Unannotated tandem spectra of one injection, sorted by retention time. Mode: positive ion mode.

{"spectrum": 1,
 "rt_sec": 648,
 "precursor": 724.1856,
 "peaks": {"724.1778": 999,"685.4429": 747,"679.4617": 417,"525.3505": 387,"447.2999": 317,"325.2185": 309,"305.8731": 426,"117.0923": 343,"99.0802": 334,"87.0447": 410}}

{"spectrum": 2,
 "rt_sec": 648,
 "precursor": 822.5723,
 "peaks": {"822.5668": 999,"820.9147": 235,"820.5693": 203,"820.2367": 169,"819.9039": 151,"803.5541": 157,"803.2208": 139,"802.8862": 89,"467.3126": 58,"87.0442": 163}}

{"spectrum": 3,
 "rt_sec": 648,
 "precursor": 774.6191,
 "peaks": {"771.6105": 104,"771.5206": 88,"770.6393": 84,"729.6226": 90,"726.4962": 95,"725.8290": 70,"708.6509": 160,"707.6356": 501,"706.6331": 999,"99.0793": 69}}

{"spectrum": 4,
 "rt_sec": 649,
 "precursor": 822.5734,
 "peaks": {"822.5684": 999,"820.9138": 174,"820.5757": 186,"820.2433": 195,"819.8680": 79,"806.5562": 79,"803.5420": 79,"803.2131": 125,"802.8856": 116,"87.0450": 135}}

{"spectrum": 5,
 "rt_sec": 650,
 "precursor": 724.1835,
 "peaks": {"724.1810": 999,"722.5086": 262,"685.4366": 510,"679.4586": 270,"438.2935": 422,"325.2212": 257,"267.1772": 231,"157.1235": 257,"117.0916": 469,"99.0815": 234}}

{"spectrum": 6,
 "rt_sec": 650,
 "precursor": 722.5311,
 "peaks": {"685.4390": 825,"679.4679": 875,"505.3358": 704,"447.2916": 721,"438.2867": 902,"409.2676": 667,"325.2184": 632,"175.1345": 709,"117.0920": 999,"81.0297": 649}}

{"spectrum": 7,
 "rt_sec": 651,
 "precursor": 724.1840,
 "peaks": {"724.1832": 999,"685.4305": 303,"621.4184": 240,"563.3791": 222,"525.8580": 211,"447.2924": 268,"389.2502": 242,"267.1776": 238,"175.1327": 219,"117.0910": 262}}

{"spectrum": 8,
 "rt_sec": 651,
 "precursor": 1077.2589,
 "peaks": {"1077.2559": 999,"1075.7283": 141,"1075.2767": 55,"1074.7694": 74,"1074.2726": 119,"1073.7379": 39,"1073.2472": 28,"737.5076": 28,"505.3436": 23,"175.1348": 24}}

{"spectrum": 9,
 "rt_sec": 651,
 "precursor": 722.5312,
 "peaks": {"685.4418": 593,"679.4647": 571,"621.4178": 540,"496.3359": 663,"467.3099": 867,"447.2946": 524,"409.2715": 535,"389.2542": 625,"175.1338": 473,"117.0914": 999}}

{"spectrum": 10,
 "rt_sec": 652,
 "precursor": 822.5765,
 "peaks": {"822.5711": 999,"820.9164": 180,"820.5793": 118,"820.2314": 100,"803.5665": 101,"803.2212": 61,"466.2963": 53,"117.0910": 54,"87.0454": 84,"81.0312": 60}}

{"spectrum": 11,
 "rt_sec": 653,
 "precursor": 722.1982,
 "peaks": {"679.4614": 951,"621.4215": 922,"563.3818": 701,"496.3310": 724,"447.2939": 672,"438.2866": 999,"409.2731": 722,"175.1335": 685,"117.0909": 733,"99.0799": 847}}

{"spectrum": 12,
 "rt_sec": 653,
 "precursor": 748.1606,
 "peaks": {"745.1800": 301,"744.8441": 428,"744.5049": 382,"744.1656": 219,"726.8346": 202,"726.5051": 535,"726.1729": 909,"725.8356": 843,"725.4964": 999,"677.6020": 212}}

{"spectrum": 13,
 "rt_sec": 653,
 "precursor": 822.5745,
 "peaks": {"822.5709": 999,"820.9230": 215,"820.5703": 122,"820.2277": 42,"819.5840": 41,"803.2282": 45,"525.3461": 46,"496.3343": 41,"389.2531": 38,"305.8788": 45}}

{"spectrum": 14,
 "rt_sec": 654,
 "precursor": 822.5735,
 "peaks": {"822.5718": 999,"820.9156": 201,"820.5839": 178,"820.2310": 95,"819.9011": 51,"819.5993": 63,"795.5390": 48,"725.8420": 51,"621.4197": 49,"117.0893": 80}}

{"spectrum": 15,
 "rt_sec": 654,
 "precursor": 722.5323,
 "peaks": {"679.4617": 758,"563.3796": 587,"505.3390": 543,"467.3066": 611,"447.2982": 502,"438.2911": 696,"409.2699": 627,"389.2522": 594,"331.2076": 502,"117.0914": 999}}

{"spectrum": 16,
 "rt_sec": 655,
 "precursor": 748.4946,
 "peaks": {"746.5327": 116,"745.5126": 177,"745.1719": 312,"744.8469": 355,"744.5045": 323,"726.8468": 98,"726.5071": 294,"726.1646": 893,"725.8373": 999,"725.5002": 880}}

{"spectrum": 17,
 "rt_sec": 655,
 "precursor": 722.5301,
 "peaks": {"679.4635": 839,"621.4213": 681,"525.3530": 698,"505.3363": 726,"496.3329": 694,"467.3141": 701,"438.2906": 711,"175.1334": 669,"117.0900": 999,"99.0803": 729}}

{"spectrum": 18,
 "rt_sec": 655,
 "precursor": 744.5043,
 "peaks": {"744.5028": 881,"742.8456": 264,"742.5116": 427,"726.5083": 221,"726.1726": 681,"725.8375": 999,"725.5004": 691,"337.1055": 120,"157.1205": 115,"87.0428": 135}}

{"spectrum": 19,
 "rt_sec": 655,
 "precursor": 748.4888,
 "peaks": {"748.4905": 159,"745.5183": 162,"745.1806": 272,"744.8402": 507,"744.5058": 584,"726.8402": 209,"726.5062": 293,"726.1666": 577,"725.8368": 999,"725.5002": 959}}

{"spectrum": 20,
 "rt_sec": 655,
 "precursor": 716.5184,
 "peaks": {"679.4625": 650,"505.3362": 630,"496.3323": 653,"467.8144": 696,"467.3114": 950,"438.2883": 999,"380.2501": 729,"267.1783": 630,"247.8301": 821,"233.1753": 686}}

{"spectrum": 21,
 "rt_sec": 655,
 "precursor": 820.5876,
 "peaks": {"820.5777": 999,"818.9445": 192,"818.6049": 294,"817.5581": 238,"737.5026": 234,"725.8428": 186,"679.4680": 207,"505.3333": 188,"389.2528": 205,"364.2516": 248}}

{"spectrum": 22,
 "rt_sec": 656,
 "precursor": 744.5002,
 "peaks": {"744.5012": 999,"742.8458": 242,"742.5062": 213,"726.4979": 182,"726.1709": 420,"725.8338": 740,"725.5007": 651,"315.2065": 82,"200.1247": 85,"87.0451": 148}}

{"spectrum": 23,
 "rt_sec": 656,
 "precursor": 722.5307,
 "peaks": {"679.4626": 999,"621.4233": 890,"467.3139": 778,"447.2940": 830,"438.2875": 758,"325.2202": 805,"305.8717": 690,"175.1331": 760,"117.0918": 703,"99.0798": 690}}

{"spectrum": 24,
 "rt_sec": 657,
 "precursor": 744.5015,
 "peaks": {"744.5049": 999,"742.8507": 401,"742.5198": 367,"726.8459": 53,"726.5060": 223,"726.1697": 559,"725.8304": 645,"725.4990": 732,"87.0420": 61,"81.0302": 83}}

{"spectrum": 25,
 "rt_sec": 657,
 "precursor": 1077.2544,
 "peaks": {"1077.2587": 999,"1075.7485": 67,"1075.2772": 87,"1074.7806": 145,"1074.2816": 75,"911.6252": 31,"737.5121": 31,"679.4633": 36,"621.4251": 38,"505.3390": 36}}

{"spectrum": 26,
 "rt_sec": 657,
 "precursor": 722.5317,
 "peaks": {"679.4617": 870,"621.4232": 833,"505.3347": 741,"496.3287": 786,"467.3140": 999,"447.2958": 782,"438.2878": 957,"409.2724": 639,"175.1320": 925,"117.0903": 754}}

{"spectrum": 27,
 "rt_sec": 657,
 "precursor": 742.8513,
 "peaks": {"742.8459": 999,"741.1927": 195,"740.8461": 168,"739.4903": 165,"725.8348": 639,"725.4988": 744,"345.2343": 171,"276.8437": 162,"258.1682": 183,"87.0442": 534}}

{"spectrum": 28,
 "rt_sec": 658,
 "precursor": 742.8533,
 "peaks": {"742.8449": 858,"741.2051": 282,"740.4919": 264,"739.4717": 275,"725.8330": 538,"725.5064": 999,"327.2269": 264,"316.2017": 260,"258.1632": 438,"87.0432": 613}}

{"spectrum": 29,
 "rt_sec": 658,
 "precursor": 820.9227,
 "peaks": {"820.9219": 999,"817.5643": 343,"817.5286": 317,"795.5560": 320,"777.5300": 335,"679.4681": 406,"621.4255": 339,"447.2956": 313,"305.8696": 369,"117.0913": 525}}

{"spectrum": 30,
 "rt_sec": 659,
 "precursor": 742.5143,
 "peaks": {"742.5136": 625,"739.8243": 333,"739.5096": 364,"726.1713": 254,"725.8344": 642,"725.4956": 999,"371.2367": 213,"233.1819": 223,"226.9539": 258,"87.0431": 405}}

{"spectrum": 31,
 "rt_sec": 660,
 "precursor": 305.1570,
 "peaks": {"305.1594": 999,"303.1413": 87,"243.2316": 49,"212.2377": 50,"200.9289": 33,"181.0416": 31,"174.9967": 30,"169.9899": 26,"92.0611": 25,"91.0542": 131}}

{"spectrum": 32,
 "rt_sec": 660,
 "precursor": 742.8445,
 "peaks": {"742.8540": 999,"741.1976": 776,"740.5190": 300,"726.1680": 580,"725.8470": 333,"725.4924": 747,"696.5059": 252,"229.1430": 305,"87.0451": 638,"81.0313": 352}}

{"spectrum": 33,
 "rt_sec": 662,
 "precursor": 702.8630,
 "peaks": {"566.8943": 163,"502.8194": 69,"498.9000": 208,"430.9156": 451,"365.1356": 71,"362.9248": 245,"226.9524": 999,"159.9682": 84,"158.9592": 234,"144.0756": 77}}

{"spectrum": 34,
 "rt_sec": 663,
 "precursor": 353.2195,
 "peaks": {"353.2161": 60,"295.8804": 40,"231.1445": 82,"230.1400": 999,"186.9205": 43,"148.9372": 54,"148.0876": 150,"124.0872": 148}}

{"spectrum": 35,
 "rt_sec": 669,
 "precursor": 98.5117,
 "peaks": {"97.0080": 183,"96.0091": 555,"90.9458": 68,"88.0039": 48,"87.0040": 999,"80.9724": 41}}

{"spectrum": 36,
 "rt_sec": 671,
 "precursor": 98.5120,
 "peaks": {"97.0095": 128,"96.0091": 768,"95.0008": 51,"90.9481": 116,"88.9693": 44,"88.0055": 82,"87.0045": 999,"86.1128": 48,"82.9965": 54,"80.9742": 44}}

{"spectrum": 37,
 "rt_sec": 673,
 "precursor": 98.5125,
 "peaks": {"97.0115": 144,"96.0090": 656,"95.9830": 57,"89.0026": 45,"88.0051": 45,"87.0046": 999,"86.0059": 141,"77.9985": 118}}

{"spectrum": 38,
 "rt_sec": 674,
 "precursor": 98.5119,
 "peaks": {"97.0085": 114,"96.0093": 999,"87.0037": 649,"86.0059": 61}}

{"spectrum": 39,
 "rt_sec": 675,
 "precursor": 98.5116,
 "peaks": {"97.0091": 94,"96.0674": 59,"96.0090": 977,"95.0109": 50,"90.9494": 157,"89.0003": 63,"88.0042": 106,"87.0039": 999,"78.9897": 54,"77.9986": 324}}

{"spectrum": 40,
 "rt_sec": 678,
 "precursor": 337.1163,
 "peaks": {"330.8477": 999,"314.8708": 198,"312.8387": 157,"294.8319": 91,"252.8618": 122,"250.8784": 169,"249.8741": 115,"232.8690": 171,"118.9214": 93,"98.9836": 118}}

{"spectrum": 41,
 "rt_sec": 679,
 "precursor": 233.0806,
 "peaks": {"233.0772": 999,"215.0189": 99,"211.9391": 288,"209.0673": 148,"206.9406": 75,"195.9821": 54,"188.9268": 156,"163.0739": 54,"150.9911": 73,"105.0318": 263}}

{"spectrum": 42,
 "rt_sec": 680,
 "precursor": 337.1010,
 "peaks": {"337.1046": 999,"330.8470": 127,"330.8130": 18,"314.8711": 19,"312.8352": 41,"311.0534": 17,"268.8915": 16,"250.8785": 18,"116.9949": 17,"98.9843": 41}}

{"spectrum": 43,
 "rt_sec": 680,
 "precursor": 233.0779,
 "peaks": {"233.0762": 999,"229.9027": 66,"216.9637": 64,"214.9444": 75,"209.0673": 107,"188.9269": 224,"179.0106": 75,"161.0034": 62,"105.0336": 254,"81.0337": 70}}

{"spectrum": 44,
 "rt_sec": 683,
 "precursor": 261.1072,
 "peaks": {"261.1067": 999,"256.9549": 68,"249.8711": 75,"235.9394": 70,"226.9589": 63,"217.9207": 119,"192.0135": 49,"178.9493": 85,"168.9870": 53,"149.0942": 51}}

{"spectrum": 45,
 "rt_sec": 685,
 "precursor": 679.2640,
 "peaks": {"631.3171": 107,"614.8051": 96,"538.8420": 103,"455.7843": 114,"366.1410": 355,"365.1349": 999,"365.0114": 103,"338.1074": 158,"337.1049": 723,"95.0872": 100}}

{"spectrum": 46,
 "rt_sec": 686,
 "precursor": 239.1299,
 "peaks": {"216.9259": 161,"211.9401": 191,"193.9344": 104,"188.9241": 189,"171.9211": 104,"164.0814": 311,"163.0731": 999,"160.9383": 95,"106.0342": 111,"105.0329": 445}}

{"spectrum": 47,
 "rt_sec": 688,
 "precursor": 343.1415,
 "peaks": {"164.0774": 108,"163.0755": 999,"105.0339": 112}}

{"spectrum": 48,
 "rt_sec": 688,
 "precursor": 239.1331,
 "peaks": {"215.9097": 81,"211.9422": 206,"193.9285": 222,"180.9044": 91,"170.9156": 81,"164.1332": 79,"164.0783": 107,"163.0741": 999,"117.0961": 75,"105.0329": 453}}

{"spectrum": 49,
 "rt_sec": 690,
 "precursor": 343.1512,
 "peaks": {"164.0804": 170,"163.0743": 999,"149.0578": 77,"105.0328": 209}}

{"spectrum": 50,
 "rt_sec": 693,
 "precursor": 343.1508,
 "peaks": {"341.0472": 51,"164.0777": 122,"163.0757": 999,"149.0623": 80,"105.0322": 429}}

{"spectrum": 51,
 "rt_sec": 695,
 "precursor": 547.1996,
 "peaks": {"526.9849": 93,"488.7851": 55,"404.7634": 60,"338.1113": 344,"337.1024": 999,"234.0777": 55,"233.0751": 105,"195.0123": 53,"149.0551": 60,"105.0363": 103}}

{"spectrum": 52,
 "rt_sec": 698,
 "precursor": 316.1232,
 "peaks": {"150.0630": 111,"149.0595": 999,"105.0336": 106}}

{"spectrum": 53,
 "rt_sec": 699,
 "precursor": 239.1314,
 "peaks": {"211.9408": 141,"193.9275": 58,"187.9150": 51,"170.9152": 53,"166.9849": 63,"164.0779": 208,"163.0750": 999,"163.0154": 68,"150.9861": 73,"105.0328": 344}}

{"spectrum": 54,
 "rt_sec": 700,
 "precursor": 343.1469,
 "peaks": {"295.9123": 46,"164.0775": 201,"163.0752": 999,"149.0587": 58,"105.0345": 320}}

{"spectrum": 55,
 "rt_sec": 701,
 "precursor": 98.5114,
 "peaks": {"97.0103": 184,"96.0084": 374,"90.9428": 100,"89.9450": 123,"87.0048": 999,"86.0073": 117,"78.9981": 173}}

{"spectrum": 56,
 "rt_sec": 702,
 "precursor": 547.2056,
 "peaks": {"534.5236": 49,"526.9846": 73,"522.9364": 41,"338.1098": 161,"337.1021": 999,"336.7545": 46,"233.1096": 44,"233.0793": 113,"232.9247": 42}}

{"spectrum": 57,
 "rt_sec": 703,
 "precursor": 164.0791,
 "peaks": {"164.0784": 301,"139.9792": 83,"116.9601": 118,"106.0305": 100,"105.0339": 999,"91.0369": 92,"77.0383": 113}}

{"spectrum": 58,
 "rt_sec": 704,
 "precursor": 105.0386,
 "peaks": {"95.0497": 545,"77.0382": 999}}

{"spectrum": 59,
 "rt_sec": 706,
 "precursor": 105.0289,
 "peaks": {"95.0471": 999,"77.0373": 591}}

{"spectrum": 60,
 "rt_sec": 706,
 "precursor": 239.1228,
 "peaks": {"235.8805": 112,"233.9224": 121,"217.0110": 97,"211.9368": 218,"193.9295": 145,"188.9258": 103,"170.9163": 179,"164.0770": 166,"163.0736": 999,"105.0311": 309}}

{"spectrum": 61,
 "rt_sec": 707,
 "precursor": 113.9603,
 "peaks": {"113.9630": 999,"108.9604": 266,"100.9449": 205,"90.9467": 741,"74.9361": 48}}

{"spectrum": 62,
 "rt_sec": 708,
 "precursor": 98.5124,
 "peaks": {"98.5148": 999,"96.0075": 765}}

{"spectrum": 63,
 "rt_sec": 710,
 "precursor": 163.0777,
 "peaks": {"163.0751": 999,"106.0347": 66,"105.0341": 598,"100.9550": 103}}

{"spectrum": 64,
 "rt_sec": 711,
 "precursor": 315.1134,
 "peaks": {"150.0631": 133,"149.0589": 999,"105.0343": 101}}

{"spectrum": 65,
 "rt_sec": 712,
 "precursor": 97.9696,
 "peaks": {"95.9945": 999,"87.0034": 735}}

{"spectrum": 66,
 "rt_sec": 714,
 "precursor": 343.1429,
 "peaks": {"164.0785": 105,"163.0749": 999,"149.0620": 62,"105.0321": 191}}

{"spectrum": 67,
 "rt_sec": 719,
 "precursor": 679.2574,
 "peaks": {"602.6602": 56,"568.3067": 61,"431.8724": 47,"366.1390": 228,"365.1356": 999,"365.0972": 123,"338.0980": 108,"337.1053": 353,"326.9323": 63,"220.9203": 52}}

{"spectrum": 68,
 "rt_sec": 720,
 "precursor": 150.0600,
 "peaks": {"150.0621": 349,"146.0302": 51,"138.0042": 62,"132.0092": 58,"131.9904": 75,"128.1040": 49,"128.0182": 74,"116.0218": 58,"106.0397": 200,"105.0333": 999}}

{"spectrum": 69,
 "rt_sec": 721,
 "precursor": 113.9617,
 "peaks": {"113.9635": 981,"108.9573": 369,"101.0763": 87,"100.9444": 405,"99.0055": 185,"90.9474": 999,"89.9519": 112}}

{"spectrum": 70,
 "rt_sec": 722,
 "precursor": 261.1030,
 "peaks": {"249.0305": 729,"247.9283": 562,"234.8623": 500,"215.0119": 687,"199.0574": 479,"173.9999": 770,"143.1058": 458,"133.0881": 520,"100.9913": 999,"99.0433": 458}}

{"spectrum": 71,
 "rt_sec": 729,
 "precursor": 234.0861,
 "peaks": {"227.9605": 165,"211.9407": 999,"194.9657": 192,"191.0412": 205,"188.9245": 523,"146.9795": 225,"144.9943": 165,"133.1035": 172,"84.9597": 258,"81.9679": 212}}

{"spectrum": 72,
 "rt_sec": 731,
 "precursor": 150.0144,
 "peaks": {"150.0136": 103,"138.9354": 56,"136.9296": 86,"136.0496": 103,"132.0010": 142,"128.9539": 94,"125.9392": 50,"105.0326": 999,"87.0457": 72,"77.0382": 142}}

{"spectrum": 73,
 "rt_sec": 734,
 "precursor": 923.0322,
 "peaks": {"790.9892": 173,"789.9921": 999,"677.9752": 680,"565.9637": 422,"454.9360": 140,"453.9443": 207,"433.9375": 167,"321.9318": 362,"256.9671": 148,"247.9337": 389}}

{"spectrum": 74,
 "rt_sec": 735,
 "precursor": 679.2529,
 "peaks": {"487.7293": 45,"367.1461": 51,"366.1395": 217,"365.1373": 999,"338.1073": 103,"337.1057": 417,"160.9910": 44,"149.0624": 56,"105.0347": 45,"94.1243": 45}}

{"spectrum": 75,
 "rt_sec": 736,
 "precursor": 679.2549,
 "peaks": {"656.4399": 47,"473.7185": 41,"380.2485": 42,"367.1426": 51,"366.1414": 153,"365.1351": 999,"338.1058": 116,"337.1044": 656,"240.9546": 52,"150.9570": 46}}

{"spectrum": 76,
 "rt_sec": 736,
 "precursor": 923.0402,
 "peaks": {"790.9847": 211,"789.9908": 999,"678.9833": 130,"677.9777": 688,"565.9591": 304,"453.9515": 166,"433.9367": 141,"321.9286": 251,"247.9291": 333,"229.9177": 139}}

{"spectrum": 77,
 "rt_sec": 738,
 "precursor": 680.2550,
 "peaks": {"628.7599": 40,"532.8937": 43,"367.1590": 42,"366.1416": 205,"365.1349": 999,"338.1098": 94,"337.1042": 355}}

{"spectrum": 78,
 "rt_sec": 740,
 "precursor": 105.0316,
 "peaks": {"105.0345": 999,"95.0514": 122,"77.8761": 52,"77.0374": 139}}

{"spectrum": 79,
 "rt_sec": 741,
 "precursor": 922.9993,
 "peaks": {"923.0130": 999,"790.9955": 111,"789.9920": 736,"677.9775": 389,"657.9698": 187,"565.9626": 270,"433.9470": 133,"321.9247": 174,"248.9171": 110,"247.9348": 117}}

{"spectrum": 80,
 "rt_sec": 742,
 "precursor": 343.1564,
 "peaks": {"164.0804": 142,"163.0746": 999,"149.0627": 48,"105.0339": 219}}

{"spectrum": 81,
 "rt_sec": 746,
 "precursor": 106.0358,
 "peaks": {"106.0379": 999,"103.0219": 337,"95.0497": 212,"78.0390": 574,"77.0391": 325}}

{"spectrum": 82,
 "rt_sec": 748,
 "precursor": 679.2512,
 "peaks": {"503.0826": 48,"466.0444": 45,"368.1645": 45,"367.1333": 54,"366.1391": 265,"365.1373": 999,"365.0511": 41,"338.1057": 117,"337.1074": 665,"105.0333": 81}}

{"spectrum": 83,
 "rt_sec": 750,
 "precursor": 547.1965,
 "peaks": {"338.1110": 272,"337.1046": 999,"233.0769": 123}}

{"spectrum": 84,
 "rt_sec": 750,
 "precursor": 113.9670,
 "peaks": {"113.9635": 999,"108.9542": 141,"108.9408": 79,"101.9409": 76,"100.9428": 303,"90.9472": 802}}

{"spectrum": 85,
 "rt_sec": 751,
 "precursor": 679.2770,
 "peaks": {"366.1401": 141,"365.1356": 999,"338.1059": 86,"337.1061": 460,"337.0690": 49}}

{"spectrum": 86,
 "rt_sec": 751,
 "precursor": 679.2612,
 "peaks": {"366.1376": 235,"365.1354": 999,"338.1101": 71,"338.0693": 44,"337.1028": 325}}

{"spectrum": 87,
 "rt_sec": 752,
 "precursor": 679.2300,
 "peaks": {"622.5809": 46,"597.1952": 44,"524.7512": 44,"522.9156": 46,"366.1367": 428,"365.1338": 999,"365.0826": 42,"338.1041": 115,"337.1029": 419,"105.0361": 58}}

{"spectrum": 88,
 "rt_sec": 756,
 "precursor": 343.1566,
 "peaks": {"164.0782": 127,"163.0755": 999,"106.0358": 76,"105.0332": 278}}

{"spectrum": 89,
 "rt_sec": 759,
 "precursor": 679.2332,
 "peaks": {"656.2332": 48,"518.9139": 55,"393.8577": 48,"366.1415": 159,"365.1385": 999,"365.0737": 68,"338.1129": 126,"337.1039": 655,"337.0509": 44,"264.2808": 43}}

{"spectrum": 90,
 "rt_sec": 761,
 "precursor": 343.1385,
 "peaks": {"164.0764": 155,"163.0753": 999,"105.0331": 360}}

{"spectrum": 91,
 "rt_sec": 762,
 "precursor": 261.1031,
 "peaks": {"254.9648": 377,"251.9947": 999,"237.9424": 339,"211.9811": 471,"180.9423": 339,"169.8995": 396,"160.9103": 339,"84.9647": 565,"83.0879": 471,"79.0530": 452}}

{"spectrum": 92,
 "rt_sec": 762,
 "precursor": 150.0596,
 "peaks": {"150.0613": 876,"133.0078": 101,"132.0019": 123,"122.0158": 120,"106.0336": 183,"105.0331": 999,"95.0448": 112}}

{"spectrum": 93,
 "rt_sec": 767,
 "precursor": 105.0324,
 "peaks": {"105.0346": 999,"95.0486": 121,"95.0344": 71,"77.0395": 109}}

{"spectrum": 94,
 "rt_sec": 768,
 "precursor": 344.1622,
 "peaks": {"164.0808": 160,"163.0747": 999,"105.0344": 239}}

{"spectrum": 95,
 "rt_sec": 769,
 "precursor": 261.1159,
 "peaks": {"257.0356": 622,"254.9567": 999,"229.9263": 577,"215.0206": 444,"211.9210": 666,"179.0022": 422,"178.9484": 466,"172.8652": 732,"148.9899": 444,"119.0876": 644}}

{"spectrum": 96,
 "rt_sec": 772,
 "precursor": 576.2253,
 "peaks": {"409.9217": 83,"399.0705": 85,"366.1420": 221,"365.1355": 999,"338.1070": 288,"337.1013": 677,"261.1092": 597,"239.0191": 75,"233.0857": 88,"214.9892": 101}}

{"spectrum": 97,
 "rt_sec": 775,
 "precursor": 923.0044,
 "peaks": {"923.0146": 999,"789.9899": 585,"677.9757": 445,"565.9700": 253,"545.9573": 73,"433.9412": 76,"341.9334": 73,"321.9288": 134,"247.9318": 222,"245.9352": 74}}

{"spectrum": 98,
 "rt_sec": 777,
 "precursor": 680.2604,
 "peaks": {"616.2342": 41,"366.1385": 228,"365.1342": 999,"356.1449": 41,"338.1096": 151,"337.1028": 500}}

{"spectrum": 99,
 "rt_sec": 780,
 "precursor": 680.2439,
 "peaks": {"467.0118": 44,"366.1345": 133,"365.1357": 999,"338.1062": 118,"337.1066": 640,"267.8938": 42}}

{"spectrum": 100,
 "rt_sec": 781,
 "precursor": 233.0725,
 "peaks": {"221.0676": 256,"218.0723": 240,"215.0176": 296,"210.9323": 200,"198.0170": 208,"197.0170": 256,"179.0005": 216,"160.9884": 328,"105.0317": 999,"97.0629": 240}}

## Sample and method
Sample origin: Homo sapiens
Mass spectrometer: maXis
Material: feces
Title: Danone fermentation study
